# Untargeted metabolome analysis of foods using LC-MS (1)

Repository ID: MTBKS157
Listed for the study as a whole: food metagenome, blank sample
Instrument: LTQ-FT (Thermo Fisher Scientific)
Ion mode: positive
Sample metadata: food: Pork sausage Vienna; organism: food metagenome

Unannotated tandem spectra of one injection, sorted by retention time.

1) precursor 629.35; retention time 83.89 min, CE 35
{314.188 = 743, 315.227 = 1000, 316.221 = 537, 488.853 = 42, 611.362 = 73}

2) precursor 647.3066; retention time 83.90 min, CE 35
{334.169 = 115, 335.387 = 203, 336.287 = 1000, 453.247 = 50, 489.380 = 210, 490.289 = 224, 491.222 = 56}

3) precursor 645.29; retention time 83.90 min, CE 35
{334.244 = 1000, 488.535 = 112}

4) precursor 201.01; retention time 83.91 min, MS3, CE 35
{78.914 = 165, 134.983 = 112, 142.932 = 238, 158.863 = 84, 171.084 = 933, 173.020 = 1000}

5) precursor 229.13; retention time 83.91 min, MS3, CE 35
{134.868 = 44, 150.824 = 122, 161.124 = 300, 171.039 = 451, 172.979 = 154, 181.041 = 185, 183.966 = 76, 184.858 = 44, 186.916 = 242, 199.037 = 1000, 201.106 = 745, 210.971 = 590, 227.070 = 76}

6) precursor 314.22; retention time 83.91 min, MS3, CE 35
{81.543 = 66, 97.239 = 161, 111.859 = 658, 130.973 = 54, 148.811 = 157, 160.861 = 100, 171.161 = 90, 180.698 = 45, 185.022 = 70, 187.027 = 318, 192.302 = 239, 198.971 = 78, 201.102 = 1000, 229.119 = 601, 284.275 = 89}

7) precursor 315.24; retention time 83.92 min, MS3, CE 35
{112.160 = 62, 113.045 = 88, 162.065 = 68, 173.874 = 174, 177.480 = 44, 186.877 = 180, 188.017 = 45, 192.026 = 153, 193.034 = 67, 198.960 = 110, 201.085 = 322, 201.997 = 1000, 230.223 = 130}

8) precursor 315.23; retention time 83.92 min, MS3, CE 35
{111.960 = 1000, 113.115 = 326, 143.923 = 521, 150.095 = 134, 162.104 = 246, 166.054 = 60, 192.096 = 497, 193.122 = 315, 200.941 = 477, 202.062 = 647, 203.054 = 168, 211.914 = 121, 218.238 = 301, 229.113 = 351, 230.023 = 186}

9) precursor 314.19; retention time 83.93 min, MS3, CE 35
{111.949 = 720, 116.177 = 59, 160.949 = 130, 173.125 = 48, 201.141 = 1000, 203.394 = 158, 229.148 = 50, 231.174 = 176}

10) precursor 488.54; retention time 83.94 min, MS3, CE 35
{324.376 = 64, 326.482 = 84, 331.167 = 66, 332.404 = 1000, 333.447 = 212, 338.064 = 96, 351.558 = 88}

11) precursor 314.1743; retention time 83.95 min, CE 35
{111.994 = 598, 131.011 = 74, 134.989 = 81, 161.059 = 210, 170.984 = 47, 173.042 = 86, 187.052 = 121, 192.119 = 365, 199.099 = 76, 201.009 = 1000, 203.018 = 41, 211.204 = 49, 229.191 = 600, 231.184 = 87}

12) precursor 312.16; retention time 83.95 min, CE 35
{111.927 = 41, 227.026 = 1000}

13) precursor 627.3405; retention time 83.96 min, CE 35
{310.173 = 45, 314.222 = 536, 315.187 = 1000, 316.173 = 393, 610.927 = 55, 611.686 = 43}

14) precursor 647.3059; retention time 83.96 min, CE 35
{334.203 = 231, 335.197 = 277, 336.226 = 1000, 490.313 = 106, 490.928 = 45, 491.968 = 45, 519.658 = 42}

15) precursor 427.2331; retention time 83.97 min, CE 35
{314.206 = 1000}

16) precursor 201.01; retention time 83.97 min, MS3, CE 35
{134.901 = 201, 143.047 = 185, 158.947 = 62, 171.027 = 1000, 173.017 = 598}

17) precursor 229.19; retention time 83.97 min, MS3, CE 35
{150.909 = 43, 154.030 = 100, 169.101 = 145, 171.046 = 257, 173.131 = 84, 180.992 = 232, 187.033 = 290, 199.006 = 388, 201.029 = 746, 211.115 = 1000}

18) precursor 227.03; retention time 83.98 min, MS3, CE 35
{169.036 = 327, 197.107 = 583, 199.041 = 1000, 208.958 = 60}

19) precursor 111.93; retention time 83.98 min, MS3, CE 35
{68.908 = 1000, 83.008 = 62, 84.145 = 265}

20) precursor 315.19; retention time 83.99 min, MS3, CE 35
{77.620 = 59, 111.734 = 120, 112.971 = 280, 135.990 = 42, 149.123 = 220, 152.301 = 54, 161.008 = 141, 162.050 = 160, 171.828 = 185, 188.248 = 186, 192.132 = 426, 193.124 = 134, 200.898 = 1000, 202.096 = 839, 211.818 = 52, 229.007 = 175, 230.015 = 495}

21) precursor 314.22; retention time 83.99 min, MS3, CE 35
{112.029 = 318, 187.121 = 337, 191.775 = 122, 193.371 = 156, 201.008 = 1000, 202.206 = 91, 229.125 = 524}

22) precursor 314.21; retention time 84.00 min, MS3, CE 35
{111.983 = 854, 131.101 = 41, 134.926 = 239, 149.073 = 94, 151.075 = 74, 161.132 = 220, 166.299 = 110, 173.136 = 88, 181.095 = 101, 186.996 = 53, 192.190 = 258, 198.943 = 45, 201.140 = 1000, 211.027 = 56, 229.062 = 806, 286.258 = 67}

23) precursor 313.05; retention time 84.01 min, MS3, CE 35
{200.469 = 120, 227.121 = 1000, 228.071 = 344}

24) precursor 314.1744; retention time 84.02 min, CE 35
{111.912 = 559, 161.047 = 117, 192.157 = 233, 201.036 = 1000, 202.994 = 47, 228.004 = 65, 229.035 = 708}

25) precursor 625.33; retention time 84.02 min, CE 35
{227.109 = 158, 312.194 = 1000, 314.291 = 182}

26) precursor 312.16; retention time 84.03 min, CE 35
{227.009 = 1000}

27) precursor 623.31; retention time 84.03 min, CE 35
{199.059 = 53, 226.977 = 76, 312.218 = 1000, 538.368 = 95, 604.421 = 53}

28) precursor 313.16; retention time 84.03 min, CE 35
{111.945 = 64, 227.050 = 1000, 228.082 = 403}

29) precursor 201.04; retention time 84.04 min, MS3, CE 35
{134.988 = 288, 143.033 = 190, 171.026 = 1000, 172.910 = 276}

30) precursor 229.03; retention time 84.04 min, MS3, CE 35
{149.020 = 122, 161.009 = 182, 171.041 = 48, 181.115 = 193, 187.135 = 739, 198.443 = 141, 199.093 = 379, 201.032 = 765, 211.093 = 1000}
